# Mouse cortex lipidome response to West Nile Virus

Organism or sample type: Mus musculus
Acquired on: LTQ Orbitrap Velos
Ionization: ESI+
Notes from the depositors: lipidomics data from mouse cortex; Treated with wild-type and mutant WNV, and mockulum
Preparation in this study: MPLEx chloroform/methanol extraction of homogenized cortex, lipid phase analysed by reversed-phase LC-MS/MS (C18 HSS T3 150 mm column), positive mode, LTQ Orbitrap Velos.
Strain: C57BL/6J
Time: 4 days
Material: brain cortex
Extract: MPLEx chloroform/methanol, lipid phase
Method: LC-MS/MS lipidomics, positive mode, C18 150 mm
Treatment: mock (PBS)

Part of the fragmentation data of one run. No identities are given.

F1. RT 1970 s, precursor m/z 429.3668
318.8654 [1.000]; 412.3512 [0.173]; 340.9451 [0.152]; 208.8321 [0.103]; 346.2904 [0.051]; 411.3505 [0.034]; 205.9706 [0.026]; 319.9390 [0.025]
233.1464 [0.018]; 371.1008 [0.016]; 297.3356 [0.014]; 170.1091 [0.011]; 224.2019 [0.011]; 341.9979 [0.010]

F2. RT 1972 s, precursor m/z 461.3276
444.2977 [1.000]; 443.3379 [0.787]; 322.2796 [0.385]; 378.2617 [0.264]; 360.2520 [0.088]; 208.0286 [0.083]; 206.1040 [0.051]; 266.3339 [0.025]
170.0969 [0.024]; 408.3763 [0.022]; 178.9828 [0.020]; 445.1765 [0.018]; 233.1417 [0.017]; 220.0126 [0.016]; 190.9777 [0.016]; 184.0793 [0.010]

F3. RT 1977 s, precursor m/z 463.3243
445.3335 [1.000]; 446.3072 [0.930]; 322.3188 [0.287]; 444.3523 [0.240]; 380.2581 [0.229]; 323.2967 [0.106]; 362.2558 [0.077]; 210.0339 [0.066]
208.0289 [0.057]; 379.2861 [0.056]; 447.2890 [0.026]; 378.1310 [0.023]; 170.0295 [0.022]; 209.0485 [0.020]; 324.3291 [0.018]; 361.3759 [0.018]
181.0671 [0.016]; 266.1591 [0.016]; 408.3773 [0.016]; 193.0186 [0.013]; 184.1266 [0.011]

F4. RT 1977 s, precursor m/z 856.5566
769.4718 [1.000]; 184.0730 [0.368]; 465.2332 [0.134]; 207.9970 [0.075]; 341.3056 [0.050]; 686.0446 [0.040]; 486.4647 [0.039]; 807.0591 [0.034]
319.3841 [0.032]; 533.4848 [0.030]; 290.7128 [0.029]; 464.3378 [0.029]; 204.1517 [0.029]

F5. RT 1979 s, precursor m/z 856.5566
769.5099 [1.000]; 838.6779 [0.154]; 770.6089 [0.129]; 671.5825 [0.082]; 572.2601 [0.069]; 797.4237 [0.064]; 838.0658 [0.064]; 813.5885 [0.060]
771.5735 [0.059]; 715.7300 [0.057]; 839.5820 [0.043]; 574.5623 [0.041]; 509.3429 [0.040]; 638.3453 [0.038]; 634.4338 [0.037]; 758.5629 [0.036]
816.7758 [0.029]; 782.6417 [0.026]; 820.5260 [0.025]; 802.5905 [0.022]; 827.5934 [0.019]; 798.9712 [0.019]

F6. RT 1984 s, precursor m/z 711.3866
653.3384 [1.000]; 613.6139 [0.740]; 626.2495 [0.637]; 693.5936 [0.350]; 692.7493 [0.302]; 591.4119 [0.292]; 587.5050 [0.249]; 666.2460 [0.239]
701.9781 [0.238]; 612.7305 [0.233]; 694.7454 [0.215]; 505.3896 [0.209]; 329.1193 [0.198]; 648.9669 [0.172]; 513.3065 [0.165]; 475.3649 [0.161]
449.4800 [0.151]; 577.6872 [0.148]; 650.5940 [0.141]; 530.3912 [0.135]; 568.4635 [0.122]; 642.3875 [0.118]

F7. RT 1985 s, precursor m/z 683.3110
638.3250 [1.000]; 666.4841 [0.459]; 637.4346 [0.240]; 585.4933 [0.239]; 563.5520 [0.237]; 665.6181 [0.162]; 664.5519 [0.162]; 542.2784 [0.120]
600.2906 [0.094]; 609.5094 [0.088]; 598.4817 [0.082]; 648.4525 [0.079]; 545.7998 [0.078]; 624.1349 [0.078]; 639.7281 [0.078]; 284.1386 [0.076]
486.3398 [0.074]; 625.1025 [0.072]; 511.5852 [0.069]; 601.4655 [0.068]; 590.4309 [0.067]; 597.7336 [0.066]

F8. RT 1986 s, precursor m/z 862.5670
775.5276 [1.000]; 593.2512 [0.860]; 592.2151 [0.596]; 819.5901 [0.316]; 677.6771 [0.195]; 844.5775 [0.185]; 739.5887 [0.128]; 649.1869 [0.107]
721.6025 [0.099]; 640.4933 [0.090]; 764.6392 [0.089]; 648.4062 [0.083]; 804.7056 [0.075]; 208.0036 [0.069]; 777.2434 [0.067]; 498.3036 [0.058]
499.2073 [0.054]; 826.5734 [0.050]; 655.6138 [0.049]; 803.5084 [0.047]; 486.2020 [0.042]; 801.6764 [0.042]

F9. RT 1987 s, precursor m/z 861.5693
219.1736 [1.000]; 163.1113 [0.852]; 107.0488 [0.436]; 592.2654 [0.238]; 486.2218 [0.185]; 861.5787 [0.161]; 207.9971 [0.146]; 498.2243 [0.135]
213.0900 [0.107]; 184.0724 [0.103]; 255.2312 [0.095]; 380.1784 [0.083]; 676.5400 [0.053]; 617.2126 [0.044]; 334.1660 [0.043]; 664.0328 [0.042]
120.9661 [0.042]; 283.2622 [0.041]; 277.0826 [0.040]; 773.1661 [0.040]; 413.9228 [0.039]; 659.3611 [0.038]

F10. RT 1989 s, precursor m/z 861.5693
592.2100 [1.000]; 648.2181 [0.254]; 498.2744 [0.093]; 852.7382 [0.065]; 843.6720 [0.062]; 676.6208 [0.061]; 486.3498 [0.058]; 774.6267 [0.057]
219.1548 [0.051]; 818.5403 [0.033]; 213.1179 [0.026]; 485.3339 [0.025]; 704.4785 [0.022]; 655.4494 [0.019]; 649.0788 [0.019]; 760.5604 [0.016]
694.4205 [0.016]; 675.5750 [0.015]; 643.4354 [0.014]; 255.2309 [0.014]; 817.5184 [0.013]; 830.5159 [0.012]

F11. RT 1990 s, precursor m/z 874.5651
689.6523 [1.000]; 856.6266 [0.457]; 787.5400 [0.316]; 790.3024 [0.230]; 815.5446 [0.197]; 814.5734 [0.133]; 838.3635 [0.133]; 816.4833 [0.113]
799.1812 [0.101]; 842.6637 [0.097]; 526.3059 [0.082]; 827.5762 [0.077]; 756.6438 [0.070]; 857.7297 [0.068]; 855.7241 [0.068]; 760.4808 [0.064]
636.3336 [0.063]; 775.6545 [0.061]; 868.7428 [0.058]; 548.3666 [0.054]; 184.1262 [0.050]; 524.5386 [0.050]

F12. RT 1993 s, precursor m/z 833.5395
163.1112 [1.000]; 107.0489 [0.817]; 219.1734 [0.803]; 184.0724 [0.225]; 498.2229 [0.133]; 380.1802 [0.120]; 746.4695 [0.083]; 213.0897 [0.077]
463.2115 [0.076]; 147.0790 [0.067]; 486.2275 [0.063]; 106.8657 [0.062]; 824.8875 [0.047]; 463.6596 [0.044]; 459.3499 [0.043]; 765.2788 [0.042]
420.7288 [0.040]; 616.0013 [0.038]; 138.8767 [0.038]; 796.4884 [0.037]; 356.8192 [0.036]; 104.0433 [0.036]

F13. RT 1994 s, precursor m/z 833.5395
592.3130 [1.000]; 648.3384 [0.779]; 704.3938 [0.491]; 746.5573 [0.260]; 735.4813 [0.161]; 774.6060 [0.134]; 815.4537 [0.104]; 692.6187 [0.070]
549.1655 [0.062]; 355.0686 [0.058]; 590.7188 [0.054]; 554.3895 [0.049]; 745.5543 [0.047]; 458.7875 [0.046]; 651.5896 [0.041]; 587.2678 [0.040]
771.0067 [0.038]; 702.6272 [0.038]; 505.2803 [0.038]; 485.6821 [0.037]; 208.1742 [0.034]; 550.2106 [0.033]

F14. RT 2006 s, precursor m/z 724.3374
625.6000 [1.000]; 626.6207 [0.542]; 706.4316 [0.338]; 639.2052 [0.172]; 583.5591 [0.172]; 603.5841 [0.126]; 680.9449 [0.125]; 364.3246 [0.098]
580.5970 [0.097]; 661.0302 [0.096]; 707.4167 [0.092]; 678.5941 [0.090]; 582.5902 [0.085]; 367.3714 [0.073]; 622.2180 [0.058]; 715.1388 [0.053]
666.5192 [0.048]; 604.6426 [0.047]; 461.1459 [0.044]; 679.5452 [0.042]; 692.4633 [0.041]; 682.1261 [0.039]

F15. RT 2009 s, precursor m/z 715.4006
659.3280 [1.000]; 715.3992 [0.853]; 603.3078 [0.103]; 660.3918 [0.015]

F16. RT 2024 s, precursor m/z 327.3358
98.9840 [1.000]; 233.0357 [0.223]; 164.9199 [0.184]; 174.9913 [0.178]; 251.0446 [0.094]; 153.0694 [0.085]; 266.9869 [0.065]; 224.9786 [0.055]
133.0849 [0.051]; 128.9524 [0.045]; 105.0331 [0.043]; 229.1023 [0.040]; 123.1164 [0.038]; 106.8667 [0.036]; 282.2726 [0.035]; 206.7599 [0.035]
204.9125 [0.034]; 161.1322 [0.031]

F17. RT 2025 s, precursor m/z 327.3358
250.9742 [1.000]; 281.3161 [0.217]; 309.2690 [0.182]; 267.0957 [0.123]; 137.0620 [0.052]; 245.0356 [0.048]; 183.1201 [0.047]; 310.2925 [0.043]
263.2415 [0.042]; 283.2387 [0.036]; 197.1468 [0.035]; 231.2564 [0.030]; 133.0373 [0.029]; 255.2183 [0.029]; 175.0443 [0.027]; 151.0069 [0.025]
285.1264 [0.025]; 269.1106 [0.020]; 125.1621 [0.018]; 295.3007 [0.018]; 259.2310 [0.017]; 238.2891 [0.016]

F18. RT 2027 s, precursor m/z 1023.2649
935.4940 [1.000]; 903.6772 [0.371]; 902.6096 [0.351]; 1005.5573 [0.331]; 937.5566 [0.290]; 938.5831 [0.279]; 936.4512 [0.277]; 993.7402 [0.207]
739.2274 [0.202]; 876.9402 [0.200]; 991.6393 [0.197]; 988.0507 [0.191]; 1013.8945 [0.162]; 960.8896 [0.144]; 907.6748 [0.127]; 900.4067 [0.107]
972.6533 [0.105]; 965.6609 [0.104]; 981.5735 [0.101]; 976.5828 [0.099]; 1004.6877 [0.099]; 741.6487 [0.088]

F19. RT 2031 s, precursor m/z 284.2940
266.2437 [1.000]; 248.2366 [0.547]; 267.3005 [0.279]; 249.2345 [0.140]; 247.2751 [0.032]; 265.2977 [0.029]; 213.2340 [0.027]; 199.1774 [0.025]
192.1571 [0.025]; 150.1589 [0.023]; 171.1982 [0.022]; 178.1877 [0.022]; 128.1606 [0.021]; 170.1477 [0.021]; 152.1259 [0.019]; 156.0781 [0.019]
111.1516 [0.019]; 157.1800 [0.017]; 138.1348 [0.017]; 142.1122 [0.016]; 124.1148 [0.016]; 224.2858 [0.016]

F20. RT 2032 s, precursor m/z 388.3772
128.9534 [1.000]; 133.0852 [0.544]; 163.0749 [0.490]; 164.9200 [0.392]; 156.0172 [0.335]; 139.1208 [0.311]; 144.1365 [0.293]; 282.3149 [0.282]
288.2566 [0.263]; 236.8453 [0.253]

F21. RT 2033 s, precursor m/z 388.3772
343.2006 [1.000]; 371.2397 [0.901]; 303.0746 [0.753]; 325.2373 [0.548]; 370.2355 [0.509]; 344.0016 [0.431]; 344.8842 [0.416]; 328.0683 [0.404]
193.1189 [0.257]; 332.3836 [0.164]; 316.1550 [0.141]; 330.1149 [0.125]; 163.1382 [0.124]; 300.1970 [0.102]; 152.9911 [0.101]; 115.0847 [0.094]
303.9269 [0.085]; 227.0603 [0.082]; 219.9638 [0.065]; 164.9321 [0.064]; 326.2218 [0.064]; 229.2086 [0.056]

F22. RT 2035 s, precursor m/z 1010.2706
925.5598 [1.000]; 924.4830 [0.979]; 992.0695 [0.799]; 890.7400 [0.518]; 992.7527 [0.515]; 965.3464 [0.464]; 922.5436 [0.374]; 699.6628 [0.367]
654.3044 [0.340]; 951.5802 [0.333]; 808.7319 [0.291]; 950.7083 [0.274]; 923.4976 [0.271]; 910.1111 [0.268]; 998.4666 [0.265]; 769.7775 [0.257]
728.2195 [0.254]; 949.8079 [0.250]; 947.5549 [0.247]; 545.4700 [0.247]; 724.4315 [0.238]; 608.2174 [0.227]

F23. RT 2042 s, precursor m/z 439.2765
221.1103 [1.000]; 439.2767 [0.234]; 219.1741 [0.127]

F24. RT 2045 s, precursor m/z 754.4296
711.3912 [1.000]; 631.4086 [0.669]; 223.0289 [0.180]; 363.0762 [0.116]; 613.4165 [0.106]; 205.9726 [0.089]; 737.5222 [0.089]; 532.4908 [0.089]
448.3528 [0.078]; 461.1213 [0.077]; 443.1645 [0.076]; 655.5515 [0.051]; 736.6670 [0.051]; 466.3487 [0.049]; 473.3760 [0.037]; 264.0751 [0.035]
632.1251 [0.033]; 531.8528 [0.029]; 289.1676 [0.029]; 459.1982 [0.021]; 456.5235 [0.020]; 392.3401 [0.019]

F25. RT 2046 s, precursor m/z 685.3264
430.0512 [1.000]; 429.0937 [0.508]; 622.2941 [0.232]; 667.2890 [0.195]; 355.0356 [0.191]; 356.0524 [0.138]; 221.0478 [0.087]; 668.3509 [0.077]
600.2244 [0.071]; 341.1015 [0.071]; 599.3835 [0.059]; 341.9955 [0.048]; 430.7710 [0.046]; 641.3080 [0.041]; 650.2245 [0.038]; 640.2639 [0.038]
642.3748 [0.034]; 587.7232 [0.034]; 625.2206 [0.033]; 564.2990 [0.031]; 446.1012 [0.031]; 565.7078 [0.030]

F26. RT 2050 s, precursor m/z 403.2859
386.2440 [1.000]; 320.2262 [0.519]; 206.0404 [0.245]; 170.0859 [0.100]; 264.2644 [0.036]; 198.1854 [0.036]; 200.2012 [0.030]; 385.4616 [0.019]
384.3464 [0.015]; 204.1040 [0.013]; 387.2327 [0.012]

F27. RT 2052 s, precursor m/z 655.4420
599.4046 [1.000]; 637.3676 [0.799]; 638.4073 [0.691]; 570.0912 [0.545]; 597.3157 [0.316]; 613.2795 [0.217]; 595.1799 [0.208]; 570.7481 [0.188]
581.3828 [0.182]; 592.4948 [0.157]; 619.2678 [0.125]; 295.1808 [0.123]; 573.1400 [0.120]; 488.5957 [0.111]; 610.2669 [0.108]; 611.0964 [0.104]
447.4282 [0.102]; 525.6845 [0.100]; 467.5144 [0.096]; 369.1959 [0.092]; 335.1981 [0.091]; 543.4376 [0.090]

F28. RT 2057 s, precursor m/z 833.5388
770.5668 [1.000]; 746.5652 [0.567]; 815.5930 [0.346]; 648.4829 [0.280]; 748.6169 [0.245]; 774.4452 [0.185]; 694.4011 [0.150]; 514.2725 [0.141]
710.5312 [0.134]; 549.0098 [0.129]; 184.0012 [0.128]; 771.3013 [0.127]; 691.3182 [0.113]; 677.8014 [0.110]; 816.2798 [0.109]; 592.3322 [0.100]
751.2432 [0.098]; 735.7122 [0.096]; 775.4037 [0.096]; 568.3296 [0.096]; 482.2869 [0.093]; 659.6155 [0.091]

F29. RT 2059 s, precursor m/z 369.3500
243.2101 [1.000]; 327.1687 [0.755]; 257.1662 [0.744]; 233.2574 [0.736]; 287.2732 [0.599]; 259.2789 [0.564]; 161.1361 [0.564]; 203.1855 [0.488]
189.1631 [0.473]; 273.2710 [0.460]; 313.2767 [0.421]; 135.1264 [0.420]; 147.0884 [0.363]; 351.2750 [0.347]; 229.2185 [0.327]; 219.2010 [0.302]
175.1500 [0.282]; 149.1192 [0.266]; 324.3490 [0.245]; 217.2206 [0.225]; 337.2562 [0.223]; 352.3878 [0.208]

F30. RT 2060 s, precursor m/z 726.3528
627.5333 [1.000]; 628.6064 [0.637]; 709.5934 [0.169]; 605.7577 [0.128]; 708.5684 [0.106]; 641.0361 [0.100]; 606.5602 [0.046]; 351.3421 [0.042]
585.5490 [0.037]; 707.5928 [0.036]; 457.9313 [0.033]; 287.1903 [0.031]; 681.9415 [0.029]; 683.5181 [0.028]; 545.5804 [0.027]; 441.3006 [0.027]
663.6848 [0.026]; 343.2932 [0.024]; 285.2871 [0.022]; 595.7587 [0.021]; 364.3444 [0.021]; 352.2424 [0.020]
